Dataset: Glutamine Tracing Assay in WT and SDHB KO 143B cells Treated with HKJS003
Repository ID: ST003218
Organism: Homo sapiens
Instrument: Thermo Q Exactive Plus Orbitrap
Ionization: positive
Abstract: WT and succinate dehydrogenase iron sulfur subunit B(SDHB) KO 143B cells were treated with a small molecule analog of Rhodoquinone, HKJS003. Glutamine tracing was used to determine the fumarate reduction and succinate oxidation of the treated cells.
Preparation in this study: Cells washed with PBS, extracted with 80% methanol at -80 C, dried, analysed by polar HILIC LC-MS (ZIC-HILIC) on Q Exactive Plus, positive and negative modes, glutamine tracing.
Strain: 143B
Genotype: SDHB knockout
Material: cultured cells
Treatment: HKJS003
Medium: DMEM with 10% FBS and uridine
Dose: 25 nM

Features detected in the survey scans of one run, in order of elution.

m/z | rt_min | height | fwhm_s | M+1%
488.178 | 7.84 | 6.0e4 | 6 | -
319.021 | 7.84 | 5.6e4 | 7 | -
469.079 | 7.84 | 5.5e4 | 7 | -
531.408 | 7.84 | 4.6e4 | 19 | -
90.055 | 7.87 | 3.7e5 | 7 | -
219.134 | 7.87 | 3.5e5 | 10 | -
146.081 | 7.87 | 3.3e5 | 20 | -
214.067 | 7.87 | 3.1e5 | 13 | -
196.064 | 7.87 | 2.8e5 | 9 | -
164.067 | 7.87 | 2.5e5 | 36 | -
390.105 | 7.87 | 2.2e5 | 10 | -
414.102 | 7.87 | 1.5e5 | 10 | -
157.989 | 7.87 | 1.5e5 | 19 | -
261.121 | 7.87 | 1.3e5 | 10 | -
351.069 | 7.87 | 1.2e5 | 9 | -
219.027 | 7.87 | 1.2e5 | 11 | -
139.988 | 7.87 | 1.2e5 | 11 | -
310.176 | 7.87 | 1.1e5 | 7 | -
115.087 | 7.87 | 1.1e5 | 13 | -
216.008 | 7.87 | 1.1e5 | 10 | -
407.136 | 7.87 | 1.1e5 | 14 | -
206.991 | 7.87 | 9.5e4 | 9 | -
688.114 | 7.87 | 9.3e4 | 9 | -
199.015 | 7.87 | 9.2e4 | 16 | -
416.373 | 7.87 | 9.1e4 | 14 | -
306.062 | 7.87 | 9.0e4 | 7 | -
272.999 | 7.87 | 8.7e4 | 9 | -
318.023 | 7.87 | 8.7e4 | 7 | -
253.013 | 7.87 | 8.3e4 | 7 | -
281.030 | 7.87 | 7.9e4 | 9 | -
373.208 | 7.87 | 7.7e4 | 10 | -
124.041 | 7.87 | 7.5e4 | 13 | -
261.086 | 7.87 | 7.3e4 | 6 | -
155.118 | 7.87 | 5.3e4 | 17 | -
666.133 | 7.89 | 2.4e5 | 11 | 31
401.214 | 7.89 | 2.3e5 | 13 | -
251.017 | 7.89 | 1.7e5 | 11 | -
93.045 | 7.89 | 1.3e5 | 9 | -
155.129 | 7.89 | 1.0e5 | 9 | -
114.128 | 7.89 | 8.9e4 | 43 | -
120.052 | 7.89 | 7.8e4 | 10 | -
430.230 | 7.89 | 5.8e4 | 11 | -
570.458 | 7.89 | 5.0e4 | 59 | -
421.132 | 7.92 | 3.0e5 | 7 | -
138.066 | 7.92 | 2.3e5 | 10 | -
157.074 | 7.92 | 2.3e5 | 10 | -
309.129 | 7.92 | 2.2e5 | 10 | -
120.081 | 7.92 | 2.1e5 | 9 | -
399.137 | 7.92 | 1.8e5 | 7 | -
174.128 | 7.92 | 1.6e5 | 140 | -
375.199 | 7.92 | 1.4e5 | 7 | -
226.177 | 7.92 | 7.5e4 | 13 | -
468.141 | 7.94 | 3.8e5 | 9 | -
154.059 | 7.94 | 1.6e5 | 6 | -
136.048 | 7.94 | 1.5e5 | 6 | -
212.212 | 7.94 | 1.1e5 | 46 | -
369.225 | 7.94 | 8.6e4 | 10 | -
125.038 | 7.94 | 8.1e4 | 16 | -
101.071 | 7.94 | 7.2e4 | 14 | -
164.092 | 7.96 | 1.4e5 | 10 | -
102.128 | 7.99 | 3.1e5 | 130 | -
748.283 | 7.99 | 2.0e5 | 6 | -
147.169 | 7.99 | 1.4e5 | 11 | -
385.154 | 7.99 | 1.1e5 | 9 | -
105.045 | 7.99 | 8.3e4 | 16 | -
537.697 | 8.01 | 4.2e5 | 9 | -
144.138 | 8.01 | 2.6e5 | 101 | -
96.045 | 8.01 | 2.1e5 | 10 | -
284.080 | 8.01 | 1.9e5 | 16 | -
143.154 | 8.01 | 1.5e5 | 37 | -
100.564 | 8.01 | 9.5e4 | 10 | -
530.192 | 8.06 | 3.4e5 | 9 | -
98.984 | 8.06 | 2.2e5 | 10 | -
114.111 | 8.06 | 1.8e5 | 118 | -
545.181 | 8.06 | 1.6e5 | 11 | -
140.011 | 8.06 | 1.6e5 | 9 | -
185.165 | 8.06 | 1.2e5 | 27 | -
230.186 | 8.08 | 3.9e5 | 14 | -
159.149 | 8.08 | 3.5e5 | 9 | -
684.192 | 8.08 | 2.8e5 | 6 | -
203.223 | 8.08 | 2.8e5 | 16 | -
98.983 | 8.08 | 1.9e5 | 13 | -
522.203 | 8.08 | 1.6e5 | 9 | -
166.062 | 8.08 | 1.5e5 | 14 | -
71.072 | 8.08 | 1.4e5 | 11 | -
211.200 | 8.08 | 1.1e5 | 36 | -
662.210 | 8.11 | 4.1e5 | 9 | -
445.163 | 8.11 | 3.6e5 | 17 | -
118.089 | 8.11 | 1.1e5 | 17 | -
469.198 | 8.13 | 4.1e5 | 13 | -
98.985 | 8.13 | 3.2e5 | 14 | -
140.126 | 8.13 | 2.5e5 | 69 | -
166.027 | 8.13 | 1.4e5 | 17 | -
338.122 | 8.18 | 3.2e5 | 8 | -
182.165 | 8.20 | 4.2e5 | 44 | -
89.048 | 8.22 | 2.4e5 | 14 | -
128.071 | 8.22 | 2.3e5 | 25 | -
365.175 | 8.25 | 3.7e5 | 16 | -
112.071 | 8.25 | 2.8e5 | 17 | -
162.080 | 8.27 | 2.7e5 | 8 | -
120.081 | 8.27 | 2.6e5 | 31 | -
85.076 | 8.27 | 2.6e5 | 8 | -
73.790 | 8.29 | 2.4e5 | 10 | -
91.060 | 8.32 | 4.5e5 | 8 | -
106.075 | 8.32 | 4.0e5 | 14 | -
89.061 | 8.32 | 3.7e5 | 10 | -
129.139 | 8.32 | 3.0e5 | 58 | -
111.056 | 8.32 | 2.9e5 | 37 | -
132.054 | 8.32 | 2.3e5 | 13 | -
89.064 | 8.32 | 2.3e5 | 14 | -
232.065 | 8.32 | 2.2e5 | 16 | -
329.137 | 8.32 | 2.1e5 | 16 | -
217.083 | 8.32 | 2.1e5 | 13 | -
89.044 | 8.32 | 2.0e5 | 13 | -
89.047 | 8.32 | 1.7e5 | 8 | -
332.562 | 8.34 | 4.3e5 | 14 | -
91.071 | 8.34 | 3.1e5 | 30 | -
89.062 | 8.34 | 2.6e5 | 14 | -
686.098 | 8.37 | 3.5e5 | 10 | -
148.004 | 8.37 | 2.0e5 | 17 | -
122.085 | 8.37 | 1.7e5 | 8 | -
135.055 | 8.39 | 4.1e5 | 11 | -
157.134 | 8.39 | 4.0e5 | 97 | -
329.149 | 8.39 | 2.3e5 | 11 | -
124.087 | 8.39 | 2.1e5 | 26 | -
138.071 | 8.41 | 2.9e5 | 10 | -
250.051 | 8.41 | 2.9e5 | 9 | -
112.112 | 8.41 | 1.9e5 | 28 | -
129.068 | 8.41 | 1.5e5 | 6 | -
272.172 | 8.44 | 4.1e5 | 34 | -
175.066 | 8.44 | 2.8e5 | 6 | -
169.986 | 8.44 | 2.5e5 | 7 | -
177.077 | 8.44 | 2.2e5 | 9 | -
178.074 | 8.44 | 1.8e5 | 7 | -
193.081 | 8.44 | 1.5e5 | 7 | -
233.077 | 8.44 | 1.4e5 | 6 | -
122.072 | 8.44 | 1.0e5 | 18 | -
140.082 | 8.44 | 1.0e5 | 16 | -
217.070 | 8.46 | 2.5e5 | 7 | -
191.068 | 8.46 | 2.4e5 | 7 | -
117.066 | 8.46 | 1.9e5 | 11 | -
212.053 | 8.46 | 1.8e5 | 9 | -
178.059 | 8.46 | 1.7e5 | 7 | -
172.061 | 8.46 | 1.6e5 | 10 | -
240.146 | 8.46 | 1.4e5 | 6 | -
258.145 | 8.46 | 1.1e5 | 9 | -
111.057 | 8.46 | 6.4e4 | 10 | -
92.037 | 8.48 | 2.3e5 | 163 | -
218.067 | 8.48 | 1.5e5 | 7 | -
298.957 | 8.48 | 1.3e5 | 10 | -
329.193 | 8.48 | 1.2e5 | 11 | -
357.072 | 8.48 | 1.1e5 | 11 | -
117.103 | 8.48 | 1.1e5 | 17 | -
158.165 | 8.48 | 1.0e5 | 10 | -
124.041 | 8.48 | 9.4e4 | 14 | -
241.143 | 8.48 | 9.3e4 | 6 | -
345.127 | 8.48 | 8.6e4 | 6 | -
74.100 | 8.48 | 7.5e4 | 9 | -
246.181 | 8.51 | 3.2e5 | 11 | -
133.099 | 8.51 | 2.3e5 | 18 | -
267.098 | 8.51 | 1.6e5 | 11 | -
99.056 | 8.51 | 9.0e4 | 11 | -
75.094 | 8.51 | 8.5e4 | 16 | -
128.107 | 8.51 | 7.6e4 | 13 | -
125.082 | 8.51 | 7.0e4 | 9 | -
156.991 | 8.53 | 1.1e5 | 13 | -
349.057 | 8.53 | 9.4e4 | 13 | -
659.140 | 8.53 | 7.9e4 | 10 | -
131.082 | 8.53 | 7.6e4 | 9 | -
83.050 | 8.53 | 5.8e4 | 11 | -
109.102 | 8.53 | 5.3e4 | 11 | -
85.042 | 8.55 | 3.7e5 | 10 | -
162.022 | 8.55 | 2.5e5 | 6 | -
643.172 | 8.55 | 1.8e5 | 11 | 43
89.108 | 8.55 | 1.5e5 | 21 | -
637.157 | 8.55 | 1.5e5 | 9 | -
253.023 | 8.55 | 7.0e4 | 6 | -
284.197 | 8.55 | 6.1e4 | 13 | -
128.082 | 8.55 | 5.9e4 | 10 | -
352.061 | 8.58 | 3.6e5 | 14 | -
233.059 | 8.58 | 2.7e5 | 11 | -
76.022 | 8.58 | 1.4e5 | 11 | -
276.156 | 8.58 | 1.4e5 | 9 | -
625.208 | 8.58 | 1.3e5 | 10 | -
616.174 | 8.58 | 1.3e5 | 10 | -
288.075 | 8.58 | 1.2e5 | 13 | -
185.165 | 8.58 | 1.1e5 | 17 | -
648.187 | 8.58 | 9.3e4 | 7 | -
199.015 | 8.58 | 9.1e4 | 10 | -
142.086 | 8.58 | 6.6e4 | 6 | -
132.056 | 8.60 | 3.6e5 | 9 | -
87.045 | 8.60 | 3.5e5 | 11 | -
155.081 | 8.60 | 3.0e5 | 9 | -
642.174 | 8.60 | 1.7e5 | 11 | -
626.206 | 8.60 | 1.6e5 | 10 | -
119.084 | 8.60 | 1.1e5 | 13 | -
331.198 | 8.60 | 1.1e5 | 10 | -
109.081 | 8.60 | 1.0e5 | 7 | -
386.068 | 8.60 | 9.5e4 | 10 | -
249.072 | 8.60 | 7.5e4 | 9 | -
